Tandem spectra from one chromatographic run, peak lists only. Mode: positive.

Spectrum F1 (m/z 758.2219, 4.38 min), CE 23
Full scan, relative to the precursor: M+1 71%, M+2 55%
299.0617   100% / 429.0890   64% / 503.1078   58% / 415.0360   44% / 355.0699   41% / 281.0509   37% / 359.0283   31% / 239.0955   18% / 149.0454   13% / 341.0196   13%

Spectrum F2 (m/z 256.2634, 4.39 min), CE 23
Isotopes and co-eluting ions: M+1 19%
256.2633   100%

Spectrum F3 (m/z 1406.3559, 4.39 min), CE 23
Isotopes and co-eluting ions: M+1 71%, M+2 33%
1389.3282   100% / 193.0493   15% / 385.0912   13% / 813.2027   13% / 1390.3282   13% / 577.1341   10% / 1175.2390   8% / 429.1184   7% / 621.1605   7% / 769.1783   5%

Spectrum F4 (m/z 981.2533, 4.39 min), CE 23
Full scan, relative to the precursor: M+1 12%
964.2276   100% / 386.0949   12% / 193.0495   10% / 387.0981   10% / 385.0913   8% / 963.2274   4% / 194.0537   3% / 195.0541   3% / 388.1003   2% / 965.2354   2%

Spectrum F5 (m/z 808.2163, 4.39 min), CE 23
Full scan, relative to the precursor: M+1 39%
193.0496   100% / 150.8601   98% / 343.0332   91% / 247.8089   87% / 173.9419   82% / 358.8411   81% / 578.3594   80%

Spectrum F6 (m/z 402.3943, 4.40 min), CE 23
402.3938   100% / 283.2628   6% / 57.9822   2% / 211.1721   2% / 102.1106   2% / 51.0029   2%

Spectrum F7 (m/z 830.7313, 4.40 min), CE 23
813.2048   100% / 814.2097   35% / 193.0500   17% / 149.0238   10% / 637.9653   9% / 314.2825   8% / 96.0690   8% / 116.1324   8% / 532.7213   8% / 110.9935   7%

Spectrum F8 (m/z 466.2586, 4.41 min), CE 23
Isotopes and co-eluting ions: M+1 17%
325.2742   100% / 339.7693   35% / 122.1461   33% / 197.8767   33% / 276.1185   31% / 317.8615   29% / 341.2890   28% / 68.0826   28% / 93.9326   26%

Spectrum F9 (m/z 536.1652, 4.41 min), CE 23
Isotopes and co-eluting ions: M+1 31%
184.0735   100% / 299.0618   18% / 281.0505   12% / 503.1062   8% / 415.0359   8% / 505.8895   7% / 492.4355   7% / 398.7899   6% / 153.9730   6% / 87.9467   6%

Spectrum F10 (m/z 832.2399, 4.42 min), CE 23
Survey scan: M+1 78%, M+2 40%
355.0699   100% / 299.0623   32% / 429.0882   21% / 815.2124   17% / 415.0363   15% / 239.0952   14% / 281.0517   12% / 359.0285   12% / 374.9171   8% / 221.0835   8%

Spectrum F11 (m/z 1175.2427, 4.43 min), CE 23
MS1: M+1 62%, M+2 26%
1175.2417   100%

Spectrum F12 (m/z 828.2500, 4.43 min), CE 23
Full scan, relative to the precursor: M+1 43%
811.2230   100% / 193.0495   15% / 235.0968   9% / 725.1525   5% / 149.0236   3% / 812.2290   3% / 571.7158   2% / 203.2146   2% / 320.9815   2% / 639.6360   2%

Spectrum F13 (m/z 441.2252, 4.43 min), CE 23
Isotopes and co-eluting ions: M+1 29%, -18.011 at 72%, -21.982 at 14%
441.2246   100% / 242.9416   3% / 327.2097   3% / 243.1285   2% / 281.3491   2% / 62.0004   2%

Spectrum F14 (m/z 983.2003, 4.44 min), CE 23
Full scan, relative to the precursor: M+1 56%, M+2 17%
983.1999   100%

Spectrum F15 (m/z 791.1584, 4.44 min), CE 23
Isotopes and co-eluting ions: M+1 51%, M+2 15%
791.1578   100% / 102.1277   1%

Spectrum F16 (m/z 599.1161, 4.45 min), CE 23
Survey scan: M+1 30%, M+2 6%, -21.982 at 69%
599.1154   100% / 184.0734   11% / 571.3999   1% / 255.2139   1% / 310.0186   1% / 252.7769   1% / 375.4648   1% / 125.9517   1%

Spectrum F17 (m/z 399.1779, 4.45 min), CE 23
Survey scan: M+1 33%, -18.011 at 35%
399.1776   100% / 296.2953   13% / 199.0736   2% / 116.1069   2% / 238.9477   1% / 225.9308   1% / 156.1395   1% / 376.9714   1% / 93.9600   1%

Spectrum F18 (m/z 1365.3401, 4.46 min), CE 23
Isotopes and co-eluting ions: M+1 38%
1348.3113   100% / 193.0499   11% / 1347.3057   9% / 771.1841   8% / 385.0923   7% / 386.0952   7% / 578.1391   7% / 770.1749   5% / 983.2036   5% / 194.0533   5%

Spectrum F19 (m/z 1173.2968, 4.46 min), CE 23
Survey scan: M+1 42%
1156.2690   100% / 578.1374   17% / 1155.2681   13% / 579.1390   12% / 193.0500   10% / 386.0953   10% / 385.0939   8% / 1156.4197   7% / 983.2068   6% / 577.1348   6%

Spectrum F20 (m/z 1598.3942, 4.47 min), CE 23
1582.3719   100% / 193.0496   14% / 385.0931   13% / 577.1345   11% / 1006.2477   10% / 769.1790   6% / 621.1591   6% / 578.1342   5% / 1368.2878   5% / 1079.0498   4%

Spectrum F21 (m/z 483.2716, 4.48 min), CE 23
125.9328   100% / 96.8683   92% / 66.9971   89% / 148.8270   82% / 321.3016   80% / 110.9879   77%

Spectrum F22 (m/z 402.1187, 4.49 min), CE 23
283.2632   100% / 66.9917   76% / 206.0609   74% / 208.7913   74% / 67.0247   70% / 148.1045   70% / 333.2099   70% / 131.1147   65% / 185.1472   63% / 167.2184   63%

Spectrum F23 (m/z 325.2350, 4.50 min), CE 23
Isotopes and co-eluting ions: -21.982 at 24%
325.2348   100% / 307.1483   4% / 61.9199   3% / 271.7388   2% / 210.2212   2% / 176.2227   2% / 64.9523   2%

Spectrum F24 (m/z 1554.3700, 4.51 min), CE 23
1537.3451   100% / 193.0494   25% / 577.1336   21% / 385.0903   20% / 961.2198   19% / 769.1747   13% / 1538.3555   8% / 681.3477   4% / 983.2033   4% / 1175.2294   4%

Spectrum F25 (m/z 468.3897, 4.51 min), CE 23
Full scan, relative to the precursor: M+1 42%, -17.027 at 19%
89.0598   100% / 451.3640   91% / 133.0857   79% / 184.0733   62% / 283.1754   56% / 152.1292   55% / 177.1119   54% / 185.0932   54% / 263.9388   52% / 165.1965   51%

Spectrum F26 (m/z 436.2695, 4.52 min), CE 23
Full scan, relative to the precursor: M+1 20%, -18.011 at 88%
287.2470   100% / 428.8523   84% / 139.0496   78% / 52.9944   75% / 198.9287   70%

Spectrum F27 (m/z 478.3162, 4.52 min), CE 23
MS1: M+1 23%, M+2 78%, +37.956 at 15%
216.3070   100% / 349.3961   89% / 114.8311   87% / 392.5948   85% / 162.4534   84% / 59.5320   79% / 190.2855   78% / 162.9643   76% / 57.6112   75% / 113.5108   75%

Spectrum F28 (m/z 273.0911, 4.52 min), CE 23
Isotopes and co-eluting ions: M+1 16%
273.0910   100% / 273.2214   2% / 273.1847   1%

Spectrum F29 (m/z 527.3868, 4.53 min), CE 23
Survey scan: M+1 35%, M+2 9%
184.0732   100% / 527.3870   16% / 484.2492   4% / 77.9699   3% / 89.0599   3% / 60.0317   3% / 84.8764   2%

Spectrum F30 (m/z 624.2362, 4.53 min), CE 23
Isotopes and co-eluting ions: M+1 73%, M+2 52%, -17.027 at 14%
184.0735   100% / 295.1023   18% / 184.8823   15% / 434.9402   14% / 202.9067   12% / 221.0838   11% / 130.9679   10%

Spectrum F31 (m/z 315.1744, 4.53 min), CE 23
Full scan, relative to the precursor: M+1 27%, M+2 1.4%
182.6377   100% / 66.5849   95% / 121.8032   95% / 57.2377   95% / 100.6285   90% / 99.4596   90% / 78.2202   87% / 139.3731   85% / 214.6140   81% / 119.2656   81%

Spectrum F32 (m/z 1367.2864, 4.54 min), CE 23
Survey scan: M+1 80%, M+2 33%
1367.2839   100% / 1350.3131   1%

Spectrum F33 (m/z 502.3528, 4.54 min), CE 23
459.2486   100% / 149.0232   63% / 164.0085   44% / 280.2635   26% / 361.2724   22% / 263.2363   19% / 299.0610   18% / 184.0733   16% / 245.2265   16% / 104.1070   13%

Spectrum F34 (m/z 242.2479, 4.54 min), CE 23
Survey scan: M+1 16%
242.2478   100% / 165.9733   1% / 137.9113   1%

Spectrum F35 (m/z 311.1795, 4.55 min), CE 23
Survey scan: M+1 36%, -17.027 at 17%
51.0630   100% / 280.7906   89% / 100.0242   88% / 146.1421   81% / 304.2502   79% / 90.0499   78% / 64.0345   74% / 58.0407   71%

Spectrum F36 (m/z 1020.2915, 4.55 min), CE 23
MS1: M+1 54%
1003.2652   100% / 193.0495   12% / 385.0927   10% / 427.1389   9% / 1004.2692   7% / 917.1957   6% / 149.0234   3% / 235.0973   3% / 997.2400   3% / 982.9719   3%

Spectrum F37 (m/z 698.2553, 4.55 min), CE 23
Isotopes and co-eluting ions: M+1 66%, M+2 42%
184.0736   100% / 239.0949   48% / 681.1991   40% / 369.1214   39% / 212.0730   36% / 221.0843   34% / 694.1808   32% / 211.8981   31% / 88.9781   30% / 296.1238   29%

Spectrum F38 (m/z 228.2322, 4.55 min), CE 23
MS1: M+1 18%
228.2321   100% / 88.0757   1%

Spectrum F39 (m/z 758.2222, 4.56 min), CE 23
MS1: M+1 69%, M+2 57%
299.0616   100% / 429.0883   55% / 503.1064   46% / 415.0364   42% / 281.0510   39% / 359.0287   37% / 355.0699   36% / 239.0952   15% / 221.0850   11% / 149.0455   9%

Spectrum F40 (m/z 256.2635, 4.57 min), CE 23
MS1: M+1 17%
256.2633   100%

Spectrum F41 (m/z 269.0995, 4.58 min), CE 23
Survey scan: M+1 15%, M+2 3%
269.0993   100% / 269.1898   1% / 269.2483   1% / 269.2262   1%

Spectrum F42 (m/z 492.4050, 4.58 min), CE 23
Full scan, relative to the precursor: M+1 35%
184.0734   100% / 246.1807   60% / 347.0925   59% / 490.0623   57% / 443.2450   55% / 226.0341   53% / 431.1856   52% / 326.3322   52%

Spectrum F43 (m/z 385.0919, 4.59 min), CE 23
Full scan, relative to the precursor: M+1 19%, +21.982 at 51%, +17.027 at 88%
385.0919   100% / 119.9225   2% / 203.0304   1% / 161.9354   1% / 104.0317   1%

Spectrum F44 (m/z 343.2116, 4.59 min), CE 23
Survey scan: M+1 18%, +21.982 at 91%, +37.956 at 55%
119.9782   100% / 191.8210   97% / 184.9132   92% / 90.0793   91%

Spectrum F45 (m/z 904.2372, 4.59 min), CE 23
193.0500   100% / 516.1332   81% / 708.1782   71% / 385.0905   54% / 327.1441   53% / 755.1159   53% / 218.9249   52% / 235.2765   51% / 398.0990   51% / 313.9922   49%

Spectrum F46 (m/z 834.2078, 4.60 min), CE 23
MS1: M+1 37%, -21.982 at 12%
834.2078   100% / 355.0707   7% / 356.0704   4% / 357.0680   3% / 299.0608   2% / 281.0515   2% / 549.6984   2% / 441.7552   2% / 289.3458   2% / 97.0276   2%

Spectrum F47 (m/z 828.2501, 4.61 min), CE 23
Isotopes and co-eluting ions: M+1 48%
811.2233   100% / 193.0495   10% / 235.0966   7% / 812.2296   4% / 149.0235   4% / 725.1510   2%

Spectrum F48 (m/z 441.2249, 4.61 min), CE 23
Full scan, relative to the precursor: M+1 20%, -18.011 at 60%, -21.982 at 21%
441.2243   100% / 225.0613   2% / 87.9857   2%

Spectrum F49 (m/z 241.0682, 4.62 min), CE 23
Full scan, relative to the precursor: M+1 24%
241.0674   100% / 53.9626   60%

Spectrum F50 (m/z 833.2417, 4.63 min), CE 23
355.0698   100% / 356.0711   57% / 299.0620   39% / 416.0374   19% / 300.0634   18% / 461.6902   16% / 651.1386   15% / 258.8262   15% / 174.0370   14% / 164.0861   14%

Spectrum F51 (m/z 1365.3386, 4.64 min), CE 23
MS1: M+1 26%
1348.3115   100% / 193.0497   23% / 1347.3130   11% / 194.0531   9% / 386.0955   9% / 771.1816   8% / 577.1356   8% / 385.0927   7% / 770.1783   6% / 578.1364   6%

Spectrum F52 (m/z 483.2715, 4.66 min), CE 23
467.3575   100% / 458.7411   83% / 403.3816   78% / 327.2001   78% / 178.1160   75% / 57.9447   74% / 93.0352   73% / 180.7852   68%

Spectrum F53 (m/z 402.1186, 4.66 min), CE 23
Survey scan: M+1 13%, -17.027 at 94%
130.0298   100% / 123.8450   97% / 147.1918   95% / 119.1352   89%

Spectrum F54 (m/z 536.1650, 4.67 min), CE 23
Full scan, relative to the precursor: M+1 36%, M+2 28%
184.0732   100% / 299.0622   75% / 415.0378   30% / 281.0517   30% / 503.1076   25% / 239.0952   16% / 327.2609   16% / 64.0551   16% / 144.0956   16% / 188.9153   16%

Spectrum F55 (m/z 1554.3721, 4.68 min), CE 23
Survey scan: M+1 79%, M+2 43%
1537.3440   100% / 577.1337   23% / 385.0917   23% / 769.1759   19% / 961.2174   19% / 193.0496   18% / 1538.3475   11%

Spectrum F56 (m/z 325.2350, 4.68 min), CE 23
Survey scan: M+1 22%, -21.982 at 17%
325.2346   100% / 158.0584   4% / 307.2048   4% / 172.1127   4% / 81.0331   4% / 57.0401   4% / 262.7529   3% / 68.9986   3%

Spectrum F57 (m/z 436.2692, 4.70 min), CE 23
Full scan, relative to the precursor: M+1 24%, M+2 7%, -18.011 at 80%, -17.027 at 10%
82.0681   100% / 69.5781   99% / 133.2950   99% / 188.5594   93% / 204.4616   92% / 209.3745   91% / 82.9263   89% / 162.5780   89% / 55.2361   81%

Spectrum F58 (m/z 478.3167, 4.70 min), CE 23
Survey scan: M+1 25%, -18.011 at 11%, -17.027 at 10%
441.9643   100% / 67.3214   92% / 180.4225   91% / 123.4417   88% / 134.8259   87%

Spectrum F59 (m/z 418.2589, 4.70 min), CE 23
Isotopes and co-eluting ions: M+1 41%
264.2761   100% / 67.0391   97% / 275.8051   96% / 66.0694   95% / 346.9479   93%

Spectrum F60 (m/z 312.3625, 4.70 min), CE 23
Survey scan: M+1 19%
312.3626   100% / 61.9202   2%

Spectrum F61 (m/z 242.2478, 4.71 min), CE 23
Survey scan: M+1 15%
242.2476   100%

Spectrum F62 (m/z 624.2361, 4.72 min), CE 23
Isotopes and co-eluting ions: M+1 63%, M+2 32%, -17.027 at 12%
184.0734   100% / 444.2567   14% / 443.2516   12% / 283.0186   11% / 461.2631   10% / 293.9060   10% / 369.1215   9% / 136.8661   8% / 140.0840   8% / 204.7645   8%

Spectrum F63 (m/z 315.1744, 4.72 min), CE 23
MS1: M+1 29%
262.8988   100% / 52.9460   96% / 209.1978   96% / 50.0756   91%

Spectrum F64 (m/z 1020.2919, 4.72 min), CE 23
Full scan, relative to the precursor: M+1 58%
1003.2648   100% / 193.0494   15% / 427.1390   10% / 385.0923   10% / 1004.2745   8% / 149.0233   4% / 235.0964   3% / 917.1953   2%

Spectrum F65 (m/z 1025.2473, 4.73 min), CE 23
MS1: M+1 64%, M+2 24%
1025.2472   100% / 931.1406   1% / 464.9437   1% / 277.7266   1% / 720.8369   1% / 187.1769   1%

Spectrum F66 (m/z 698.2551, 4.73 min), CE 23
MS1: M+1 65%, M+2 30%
184.0734   100% / 239.0957   37% / 369.1214   26% / 221.0843   24% / 295.1032   20% / 406.0524   16% / 106.8512   16% / 389.9156   15%

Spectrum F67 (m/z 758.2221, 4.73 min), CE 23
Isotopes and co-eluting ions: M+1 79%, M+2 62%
299.0616   100% / 429.0884   57% / 503.1077   50% / 415.0363   44% / 355.0698   35% / 359.0280   35% / 281.0507   22% / 239.0949   21% / 149.0450   12% / 221.0845   9%

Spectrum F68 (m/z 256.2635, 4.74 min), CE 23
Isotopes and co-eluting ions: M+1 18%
256.2632   100%

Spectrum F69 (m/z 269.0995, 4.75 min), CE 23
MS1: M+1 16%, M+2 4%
269.0993   100% / 269.1899   1% / 269.2260   1%

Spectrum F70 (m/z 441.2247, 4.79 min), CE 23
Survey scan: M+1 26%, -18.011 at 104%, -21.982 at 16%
441.2244   100% / 118.8332   2% / 412.9653   2% / 127.0332   2% / 382.7400   2% / 127.0836   2% / 58.9336   2%

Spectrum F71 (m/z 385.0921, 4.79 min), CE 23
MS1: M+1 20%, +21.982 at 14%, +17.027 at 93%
385.0916   100% / 359.0761   3% / 208.1662   2% / 118.1598   2% / 63.0066   2%

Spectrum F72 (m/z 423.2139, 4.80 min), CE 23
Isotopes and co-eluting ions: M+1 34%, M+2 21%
423.2139   100% / 164.8071   4% / 58.9597   4% / 53.0351   4% / 221.9982   3% / 243.2879   3% / 282.9782   3% / 234.8160   3%

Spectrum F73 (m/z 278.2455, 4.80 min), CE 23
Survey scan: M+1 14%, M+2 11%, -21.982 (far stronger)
278.2456   100% / 212.7793   13% / 173.1647   10%

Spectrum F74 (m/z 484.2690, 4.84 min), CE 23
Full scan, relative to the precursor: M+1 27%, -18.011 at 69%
484.2746   100% / 356.2485   14% / 203.2514   13% / 196.8607   12% / 133.0864   12% / 89.0597   12% / 338.1563   12% / 198.9507   11% / 231.0324   11% / 155.9231   10%

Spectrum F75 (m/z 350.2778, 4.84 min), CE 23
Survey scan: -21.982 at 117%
350.2780   100% / 90.9767   5% / 282.9055   4% / 202.1741   3%

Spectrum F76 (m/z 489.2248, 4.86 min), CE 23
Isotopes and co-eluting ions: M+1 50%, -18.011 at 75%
447.2479   100% / 429.2382   23% / 142.8171   7% / 252.7923   7% / 164.0503   7% / 375.9218   6% / 151.9447   6% / 150.9802   6% / 370.0694   6% / 54.8933   6%

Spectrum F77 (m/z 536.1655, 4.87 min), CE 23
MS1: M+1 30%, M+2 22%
184.0732   100% / 104.1071   47% / 299.0616   46% / 477.2883   30% / 478.2968   27% / 415.0363   23% / 281.0501   22% / 364.2606   16% / 529.9485   14% / 461.7687   14%

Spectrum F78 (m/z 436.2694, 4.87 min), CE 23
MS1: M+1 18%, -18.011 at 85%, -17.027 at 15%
83.9116   100% / 377.8120   100% / 61.0601   94% / 147.8230   92% / 336.6981   91% / 340.3859   88%

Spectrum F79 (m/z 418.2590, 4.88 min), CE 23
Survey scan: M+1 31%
110.9218   100% / 239.0451   97% / 152.0415   97% / 156.0305   94% / 363.1703   94% / 91.0191   89% / 76.9071   83%

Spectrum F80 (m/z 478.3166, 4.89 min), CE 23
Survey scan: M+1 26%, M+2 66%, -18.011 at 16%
425.0170   100% / 184.8477   92% / 179.2062   86% / 61.9577   81% / 105.8976   78%

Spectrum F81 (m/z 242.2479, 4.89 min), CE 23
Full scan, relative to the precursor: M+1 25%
242.2478   100% / 236.2591   1% / 148.9708   1%

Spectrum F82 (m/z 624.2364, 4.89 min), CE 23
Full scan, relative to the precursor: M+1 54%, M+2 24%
184.0734   100% / 294.2477   12% / 281.1649   10% / 192.0963   10% / 546.3279   10% / 189.8858   9%

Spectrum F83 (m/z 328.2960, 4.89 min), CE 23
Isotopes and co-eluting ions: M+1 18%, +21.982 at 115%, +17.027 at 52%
328.2954   100% / 256.2634   59% / 259.0332   56% / 135.0666   48% / 94.9441   44%

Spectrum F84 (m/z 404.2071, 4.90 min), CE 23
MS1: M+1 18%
56.8025   100% / 120.6046   93% / 64.7241   90% / 132.9589   90% / 64.1759   90% / 65.2544   88% / 52.6716   88% / 116.8294   85% / 82.3220   84% / 68.8076   84%

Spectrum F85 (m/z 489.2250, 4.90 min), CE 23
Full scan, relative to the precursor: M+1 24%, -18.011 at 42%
489.2252   100% / 202.0887   6% / 447.2490   5% / 436.9411   4% / 188.2250   4% / 231.8952   3% / 181.8925   3% / 176.1593   3%

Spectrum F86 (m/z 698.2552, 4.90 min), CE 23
184.0732   100% / 664.4546   58% / 239.0948   13% / 295.1034   10% / 639.3634   9% / 537.3405   8% / 341.1244   7% / 515.3694   7% / 221.0843   7% / 649.4300   6%

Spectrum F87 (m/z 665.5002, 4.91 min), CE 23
184.0734   100% / 185.0772   11% / 115.0756   10% / 101.0030   9% / 496.1337   9% / 98.0181   9% / 277.8950   8% / 148.0130   7%

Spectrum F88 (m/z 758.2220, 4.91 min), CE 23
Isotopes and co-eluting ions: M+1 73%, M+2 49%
299.0619   100% / 429.0888   44% / 503.1078   43% / 415.0366   38% / 355.0702   34% / 359.0280   32% / 281.0506   31% / 239.0945   19% / 221.0847   13% / 167.0560   10%

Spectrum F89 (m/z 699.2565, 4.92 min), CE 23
184.0732   100% / 664.4568   19% / 665.4597   18% / 537.3438   8% / 639.3587   7% / 515.3717   6% / 341.1245   6% / 295.1042   6% / 477.1908   6% / 378.1602   6%

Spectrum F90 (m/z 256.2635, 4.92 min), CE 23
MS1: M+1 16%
256.2632   100%

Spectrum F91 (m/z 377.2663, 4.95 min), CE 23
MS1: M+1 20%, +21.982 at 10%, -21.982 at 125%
377.2664   100% / 118.9243   2% / 63.0335   2% / 88.9778   2% / 263.1630   2% / 114.0046   2% / 88.9730   2% / 89.0598   2% / 104.1056   2% / 254.0631   2%

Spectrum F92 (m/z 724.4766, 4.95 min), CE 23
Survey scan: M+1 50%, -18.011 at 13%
184.0732   100% / 690.4710   49% / 675.4451   12% / 563.3564   11% / 169.0187   5% / 461.2948   5% / 86.0963   4%

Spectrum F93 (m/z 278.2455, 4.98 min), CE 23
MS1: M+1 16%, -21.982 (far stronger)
278.2452   100% / 96.9339   5% / 117.0216   4% / 263.0287   4%

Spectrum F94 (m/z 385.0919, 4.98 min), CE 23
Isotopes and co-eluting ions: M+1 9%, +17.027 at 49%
385.0917   100% / 324.3260   4% / 169.9090   3% / 162.0815   3% / 325.0853   3% / 69.9184   2% / 239.8665   2%

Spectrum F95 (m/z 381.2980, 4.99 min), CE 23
381.2979   100% / 135.9910   2% / 57.0121   2% / 144.1906   2% / 92.9953   2% / 131.0616   2% / 363.2450   2% / 217.1794   2%

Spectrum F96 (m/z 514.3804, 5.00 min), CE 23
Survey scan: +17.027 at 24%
514.3805   100% / 104.1069   90% / 184.0732   79% / 497.3773   24% / 496.3681   14% / 417.2140   4% / 252.8256   4% / 226.7707   4% / 404.1628   4% / 213.2502   3%

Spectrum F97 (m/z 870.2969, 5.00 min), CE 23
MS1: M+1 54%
853.2700   100% / 202.0654   6% / 767.1982   5% / 193.0500   5% / 235.0976   4% / 149.0236   4% / 273.0107   4% / 833.6039   4% / 114.1204   4% / 310.0932   4%

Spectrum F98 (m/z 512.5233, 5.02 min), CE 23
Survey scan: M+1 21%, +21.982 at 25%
327.2020   100% / 184.0743   83% / 89.0597   79% / 438.0104   68% / 451.2232   66% / 104.1072   62% / 112.0553   61% / 191.9039   60% / 64.9486   57% / 378.0054   54%

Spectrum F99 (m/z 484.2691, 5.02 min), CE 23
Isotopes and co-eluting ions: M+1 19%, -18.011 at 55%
484.2748   100% / 133.0859   17% / 329.6799   17% / 142.9737   14% / 331.1621   13% / 197.7731   13% / 205.0305   13% / 89.0593   13% / 85.1158   13%

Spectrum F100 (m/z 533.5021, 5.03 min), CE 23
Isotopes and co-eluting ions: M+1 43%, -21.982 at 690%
392.3227   100% / 178.0462   48% / 220.7661   46% / 90.9877   44% / 409.4336   42% / 195.2010   42% / 424.0945   38% / 118.9356   38% / 351.6750   38%

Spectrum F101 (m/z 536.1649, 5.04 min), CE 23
184.0732   100% / 104.1069   88% / 299.0622   41% / 518.3601   33% / 415.0371   17% / 281.0523   11% / 177.8513   10% / 478.2943   10% / 67.0170   9% / 190.8584   9%

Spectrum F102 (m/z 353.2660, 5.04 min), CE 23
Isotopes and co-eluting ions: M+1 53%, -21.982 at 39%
353.2663   100% / 129.0585   3% / 151.8428   3% / 216.8912   3% / 215.1228   3% / 345.1199   3% / 215.9354   3%

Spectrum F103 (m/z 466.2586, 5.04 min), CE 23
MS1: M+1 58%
62.9273   100% / 104.9575   91% / 239.2943   89% / 59.9344   86% / 238.8503   82%

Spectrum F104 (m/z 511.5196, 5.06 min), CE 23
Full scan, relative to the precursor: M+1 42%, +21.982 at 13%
184.0729   100% / 447.2181   87% / 137.0678   74% / 297.0646   71% / 163.9052   69% / 410.4692   68% / 130.8386   68% / 271.9714   63% / 343.0670   63%

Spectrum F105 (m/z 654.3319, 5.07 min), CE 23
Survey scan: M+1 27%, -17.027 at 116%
184.0734   100% / 622.4052   13% / 126.9637   10% / 145.1199   9% / 377.6707   9% / 264.2271   9% / 572.0905   8%

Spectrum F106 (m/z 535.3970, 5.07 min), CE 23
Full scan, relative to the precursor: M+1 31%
184.0733   100% / 104.1069   94% / 299.0615   39% / 518.3599   31% / 415.0385   27% / 503.1092   22% / 281.0519   20% / 164.1141   10% / 361.3241   10% / 242.0199   9%

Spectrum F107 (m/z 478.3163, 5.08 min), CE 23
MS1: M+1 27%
52.2595   100% / 111.7260   93% / 57.7504   92% / 84.5133   90% / 146.3081   88% / 77.2157   84% / 191.1069   83% / 55.5800   80% / 160.6767   78% / 152.0498   77%

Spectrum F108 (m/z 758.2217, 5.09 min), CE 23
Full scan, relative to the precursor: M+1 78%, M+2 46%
299.0618   100% / 429.0884   71% / 503.1073   60% / 415.0363   55% / 355.0696   48% / 359.0287   47% / 281.0506   33% / 221.0848   18% / 239.0954   17% / 149.0450   16%

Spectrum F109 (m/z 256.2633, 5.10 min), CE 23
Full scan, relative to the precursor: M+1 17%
256.2632   100%

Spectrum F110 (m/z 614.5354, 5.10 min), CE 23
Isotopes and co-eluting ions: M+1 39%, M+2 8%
133.0858   100% / 415.2533   89% / 184.0733   59% / 89.0597   58% / 102.1275   46% / 177.1116   44% / 64.9075   42% / 413.2242   40% / 156.0631   40% / 223.0826   37%

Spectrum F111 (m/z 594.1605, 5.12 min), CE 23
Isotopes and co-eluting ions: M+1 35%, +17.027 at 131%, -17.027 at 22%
184.0732   100% / 577.1360   54% / 526.2889   28% / 97.0337   12% / 232.1403   12% / 230.2369   12% / 97.9804   11% / 127.1173   10% / 287.1136   10%

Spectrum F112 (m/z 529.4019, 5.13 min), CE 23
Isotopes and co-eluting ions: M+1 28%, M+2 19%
529.4017   100% / 104.1069   41% / 184.0732   37% / 511.3900   20% / 173.8026   3%

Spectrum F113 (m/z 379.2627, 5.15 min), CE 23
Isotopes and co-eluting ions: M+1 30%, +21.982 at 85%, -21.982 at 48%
379.2619   100% / 148.0164   2% / 125.0916   1% / 312.7727   1% / 242.0470   1% / 209.9776   1% / 198.9422   1%

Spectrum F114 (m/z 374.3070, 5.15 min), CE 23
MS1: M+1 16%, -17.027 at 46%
118.8708   100% / 54.9978   98% / 59.0026   80%

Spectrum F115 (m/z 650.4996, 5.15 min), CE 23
184.0732   100% / 650.4992   87%

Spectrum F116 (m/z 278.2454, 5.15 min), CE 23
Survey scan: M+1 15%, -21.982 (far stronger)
278.2454   100% / 134.2582   3% / 197.4845   3% / 54.7106   3% / 97.6773   3% / 137.4172   2% / 78.6648   2% / 142.9789   2%

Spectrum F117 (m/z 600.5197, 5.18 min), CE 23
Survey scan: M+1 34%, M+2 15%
548.6279   100% / 91.8633   93% / 153.8526   76%

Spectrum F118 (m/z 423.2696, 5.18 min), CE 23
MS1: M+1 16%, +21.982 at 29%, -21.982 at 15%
423.2705   100% / 171.1495   3% / 169.8067   3% / 60.9675   2% / 133.0860   2%

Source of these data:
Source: Homo sapiens
Instrument: Thermo Orbitrap Exploris 240
This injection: time: 48 hours post infection; strain: HFF-hTERT fibroblasts; treatment: mock infection; material: cultured fibroblast cells; chromatography: Reversed phase; Phenomenex Kinetex C18 (100 x 2.1mm,2.6um); sample source: Primary human fibroblast cells (HFF)
Project: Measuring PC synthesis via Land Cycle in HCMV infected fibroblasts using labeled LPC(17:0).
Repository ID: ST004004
